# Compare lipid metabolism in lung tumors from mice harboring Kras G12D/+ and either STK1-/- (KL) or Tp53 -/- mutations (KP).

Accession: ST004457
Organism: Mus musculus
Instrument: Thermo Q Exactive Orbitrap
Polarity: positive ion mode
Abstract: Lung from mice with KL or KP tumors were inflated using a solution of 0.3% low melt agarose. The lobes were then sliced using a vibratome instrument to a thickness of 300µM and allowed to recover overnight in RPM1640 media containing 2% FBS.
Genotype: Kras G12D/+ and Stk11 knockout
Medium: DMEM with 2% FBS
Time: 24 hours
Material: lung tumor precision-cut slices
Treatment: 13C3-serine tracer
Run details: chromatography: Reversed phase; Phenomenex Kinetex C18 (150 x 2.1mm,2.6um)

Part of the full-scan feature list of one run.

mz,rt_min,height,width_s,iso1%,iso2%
1406.028,11.22,8.8e5,5,-,-
922.616,11.22,6.6e5,10,-,-
691.510,11.22,5.7e5,3,-,-
928.832,11.22,4.8e6,30,-,-
774.564,11.22,4.5e6,6,-,-
1477.047,11.22,4.3e6,5,94,-
731.529,11.22,4.1e6,2,-,-
738.506,11.22,2.1e6,7,42,-
886.786,11.22,1.3e6,30,-,-
1653.114,11.22,1.1e6,4,120,-
783.553,11.22,9.0e5,6,-,-
688.528,11.22,6.0e5,7,-,-
736.584,11.22,5.9e5,4,-,-
765.537,11.23,4.8e6,12,-,-
1636.089,11.23,4.2e6,4,98,61
1432.038,11.23,3.7e6,5,71,-
1591.079,11.23,1.4e6,5,86,-
846.563,11.23,1.2e6,8,83,-
930.839,11.23,1.1e6,19,-,-
760.548,11.23,1.0e6,5,58,-
800.551,11.23,1.0e6,4,-,-
867.594,11.23,6.7e5,4,-,-
639.498,11.23,6.3e5,7,-,-
866.572,11.23,6.2e5,5,-,-
875.789,11.23,6.2e5,7,-,-
936.596,11.23,5.9e5,5,-,-
935.826,11.24,1.2e6,18,-,-
583.324,11.24,1.1e6,6,43,-
1649.084,11.24,7.7e5,6,87,-
587.540,11.24,7.2e5,7,-,-
896.601,11.24,7.0e5,10,49,-
828.611,11.24,6.8e5,10,-,-
909.546,11.25,4.8e6,6,49,-
1774.122,11.25,4.3e6,4,96,54
782.569,11.25,3.9e6,5,49,-
852.554,11.25,3.1e6,5,50,-
827.663,11.25,1.2e6,6,65,-
592.501,11.25,8.8e5,10,-,-
645.545,11.25,5.7e5,5,-,-
750.504,11.26,2.6e6,5,56,-
1479.061,11.26,2.5e6,9,67,-
1456.037,11.26,1.8e6,3,106,-
1750.120,11.26,1.6e6,4,109,70
953.836,11.26,8.3e5,19,-,-
710.511,11.26,8.1e5,4,-,-
1503.063,11.27,1.6e6,8,74,-
690.530,11.27,1.4e6,6,57,-
1791.148,11.27,1.1e6,4,81,45
1615.079,11.27,8.8e5,6,142,-
1777.131,11.27,8.0e5,6,-,-
1506.051,11.27,7.1e5,5,119,-
620.566,11.28,5.0e6,5,53,11
809.606,11.28,3.1e6,5,46,11
971.789,11.28,2.3e6,28,49,-
764.543,11.28,1.2e6,6,-,-
1593.089,11.28,8.4e5,5,-,-
851.598,11.28,7.5e5,6,-,-
890.817,11.28,7.3e5,17,-,-
691.511,11.28,6.2e5,5,-,-
675.590,11.28,2.5e6,5,39,-
686.476,11.28,1.5e6,6,45,-
800.519,11.28,9.1e5,7,-,-
713.530,11.28,6.3e5,6,-,-
668.545,11.28,6.2e5,9,-,-
1723.100,11.28,5.8e5,6,116,90
932.864,11.28,5.7e5,28,-,-
766.539,11.29,5.0e6,12,42,-
828.554,11.29,4.2e6,4,45,-
823.748,11.29,2.7e6,28,-,-
727.576,11.29,2.1e6,5,-,-
649.401,11.29,1.5e6,4,62,-
844.614,11.29,1.3e6,6,-,-
912.595,11.29,1.0e6,4,-,-
1711.108,11.29,9.0e5,4,-,-
886.550,11.29,7.2e5,6,-,-
770.532,11.29,7.1e5,19,-,-
714.505,11.30,1.3e6,6,55,-
1527.066,11.30,1.0e6,8,87,-
1481.069,11.30,7.9e5,9,-,-
1420.038,11.30,7.4e5,5,-,-
1699.101,11.30,7.2e5,7,105,-
589.483,11.30,6.7e5,14,-,-
1396.038,11.30,6.2e5,4,107,-
891.820,11.30,5.9e5,8,-,-
813.977,11.30,5.7e5,4,107,-
1482.052,11.31,1.5e6,5,79,-
1663.109,11.31,1.3e6,7,-,-
873.622,11.31,1.2e6,6,-,-
845.529,11.31,1.0e6,5,-,-
520.509,11.31,9.1e5,5,-,-
1686.104,11.31,8.2e5,5,87,-
887.005,11.31,7.7e5,3,-,-
538.519,11.31,5.8e5,3,-,-
1553.079,11.32,1.7e6,6,132,60
805.575,11.32,1.7e6,7,-,-
856.594,11.32,1.5e6,5,42,-
712.527,11.32,1.5e6,7,-,-
1617.091,11.32,1.2e6,7,76,53
978.848,11.32,9.4e5,21,64,-
1598.090,11.32,7.1e5,4,-,-
615.499,11.32,7.1e5,7,-,-
1702.112,11.32,6.4e5,6,71,-
1676.097,11.32,6.2e5,4,-,-
1577.079,11.32,5.9e5,4,115,98
1434.053,11.33,4.0e6,10,85,-
1508.067,11.33,3.3e6,5,97,-
1458.053,11.33,3.2e6,7,94,-
1422.053,11.33,2.7e6,5,102,38
1026.694,11.33,1.3e6,6,65,48
1550.085,11.33,1.1e6,5,97,-
1588.088,11.33,8.6e5,5,-,-
1575.092,11.33,8.4e5,4,-,-
512.197,11.33,7.7e5,7,-,-
1467.064,11.33,7.0e5,6,97,-
753.731,11.33,6.4e5,27,-,-
742.537,11.34,3.3e6,13,47,-
662.511,11.34,2.9e6,6,52,-
802.595,11.34,1.1e6,15,-,-
845.618,11.34,8.3e5,4,-,-
861.535,11.34,6.2e5,4,-,-
874.624,11.34,6.0e5,5,-,-
1505.079,11.35,6.2e6,5,85,45
1529.079,11.35,4.0e6,5,95,50
736.490,11.35,3.4e6,5,43,-
797.530,11.35,2.7e6,6,45,-
806.571,11.35,1.3e6,4,54,-
837.575,11.35,1.2e6,5,60,-
1446.053,11.35,1.1e6,4,80,-
1611.085,11.35,9.5e5,5,-,-
1614.095,11.35,7.0e5,16,-,-
636.497,11.35,5.9e5,5,-,-
1590.095,11.35,5.8e5,6,-,-
776.521,11.35,1.7e6,6,43,-
1574.086,11.35,9.8e5,4,-,-
822.531,11.35,8.2e5,5,-,-
834.563,11.35,7.5e5,7,82,-
858.525,11.35,6.3e5,10,-,-
913.580,11.36,4.5e6,7,57,24
796.549,11.36,2.7e6,6,60,-
694.479,11.36,6.8e5,6,-,-
813.573,11.37,3.5e6,5,47,-
738.542,11.37,2.8e6,6,59,-
782.570,11.37,1.4e6,6,-,-
809.588,11.37,1.0e6,5,-,-
1587.083,11.37,9.8e5,5,-,-
923.637,11.37,8.3e5,6,62,-
1542.072,11.37,7.3e5,5,120,-
835.530,11.37,6.7e5,11,-,-
1564.086,11.37,6.6e5,6,-,-
695.485,11.37,6.4e5,3,-,-
826.595,11.38,2.5e6,5,-,-
736.585,11.38,2.1e6,5,45,-
1394.058,11.38,1.5e6,5,66,-
764.580,11.38,1.2e6,6,-,-
821.532,11.38,1.1e6,7,-,-
789.574,11.38,9.9e5,6,-,-
887.789,11.38,9.0e5,9,-,-
782.723,11.38,8.5e5,16,-,-
811.524,11.38,8.4e5,8,-,-
1526.079,11.38,7.2e5,5,-,-
1545.084,11.38,6.5e5,4,83,-
848.579,11.38,5.9e5,6,-,-
712.491,11.39,5.3e6,5,46,12
810.564,11.39,2.3e6,5,42,-
814.595,11.39,2.3e6,4,-,-
655.492,11.39,7.7e5,9,-,-
1418.022,11.39,5.9e5,5,-,-
715.575,11.40,1.6e6,5,-,-
867.817,11.40,7.2e5,19,-,-
839.597,11.40,6.8e5,9,-,-
780.574,11.41,1.7e6,2,-,-
752.726,11.41,1.1e6,15,-,-
531.462,11.41,8.1e5,9,-,-
547.472,11.41,8.1e5,8,-,-
768.493,11.41,7.7e5,9,-,-
595.559,11.41,7.2e5,4,-,-
786.562,11.41,6.6e5,4,64,-
591.534,11.42,5.8e6,5,49,10
768.579,11.42,3.0e6,5,41,-
745.585,11.42,1.9e6,5,46,-
934.822,11.42,1.8e6,29,-,-
815.598,11.42,1.3e6,5,-,-
834.525,11.42,1.3e6,11,-,-
910.822,11.42,1.1e6,18,71,-
734.568,11.42,1.1e6,9,48,-
763.548,11.42,1.1e6,4,-,-
856.774,11.42,9.1e5,18,-,-
534.488,11.42,8.4e5,4,-,-
875.788,11.42,6.6e5,6,-,-
868.606,11.42,6.5e5,6,-,-
844.738,11.42,6.0e5,5,-,-
944.770,11.42,4.7e6,11,-,-
785.606,11.42,4.6e6,5,56,13
970.785,11.42,3.2e6,28,-,-
784.585,11.42,2.7e6,6,48,-
826.536,11.42,1.5e6,5,57,-
974.816,11.42,1.4e6,7,67,-
540.535,11.42,1.0e6,4,-,-
741.543,11.42,9.7e5,5,-,-
914.817,11.42,9.0e5,18,-,-
